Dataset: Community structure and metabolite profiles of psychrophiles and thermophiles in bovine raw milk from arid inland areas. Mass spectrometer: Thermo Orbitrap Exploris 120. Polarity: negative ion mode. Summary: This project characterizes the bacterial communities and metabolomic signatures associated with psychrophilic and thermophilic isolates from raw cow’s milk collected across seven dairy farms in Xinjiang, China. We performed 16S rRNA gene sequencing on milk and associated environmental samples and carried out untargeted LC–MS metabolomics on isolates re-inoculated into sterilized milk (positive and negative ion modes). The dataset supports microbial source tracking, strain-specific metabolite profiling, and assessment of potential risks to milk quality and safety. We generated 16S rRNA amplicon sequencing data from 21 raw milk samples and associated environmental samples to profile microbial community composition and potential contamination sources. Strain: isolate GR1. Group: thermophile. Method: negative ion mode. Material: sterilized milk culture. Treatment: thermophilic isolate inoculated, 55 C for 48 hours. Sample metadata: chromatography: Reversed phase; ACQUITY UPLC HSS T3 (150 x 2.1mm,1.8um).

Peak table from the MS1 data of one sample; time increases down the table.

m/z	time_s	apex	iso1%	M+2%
111.0091	313	1.3e4	-	-
586.3293	313	1.3e4	-	-
213.0960	313	5.6e4	-	-
193.0358	313	1.3e4	-	-
361.0814	313	1.2e4	-	-
253.0934	313	1.3e4	-	-
215.1291	314	1.3e4	-	-
404.9811	314	1.2e4	-	-
118.9272	314	8.0e4	-	-
194.9180	314	2.4e4	-	-
642.0932	314	1.2e4	-	-
355.1950	314	2.0e4	-	-
163.8406	314	1.4e4	-	-
305.0827	314	1.6e5	22	-
687.3872	314	6.7e4	42	37
714.4067	314	1.7e4	-	-
196.8858	314	1.7e4	-	-
439.1776	314	1.3e4	-	-
256.0730	315	2.6e4	-	-
238.8923	315	2.3e4	-	-
201.9065	315	1.9e4	-	-
505.2829	315	1.8e4	-	-
314.2426	315	1.5e4	-	-
534.1394	315	1.4e4	-	-
159.0666	315	1.2e4	-	-
244.9980	315	1.4e4	-	-
321.2208	315	8.1e4	21	-
571.1148	315	2.9e4	-	-
498.2256	315	2.4e4	-	-
421.1464	315	2.1e4	-	-
671.0404	315	1.4e4	-	-
586.0827	315	1.2e4	-	-
471.2061	315	1.2e4	-	-
673.3713	316	6.7e4	42	44
307.1592	316	3.5e4	-	-
427.0332	316	1.9e4	-	-
489.3593	316	1.5e4	-	-
429.1978	316	1.4e4	-	-
700.3899	316	1.2e4	-	-
153.0197	316	4.2e4	-	-
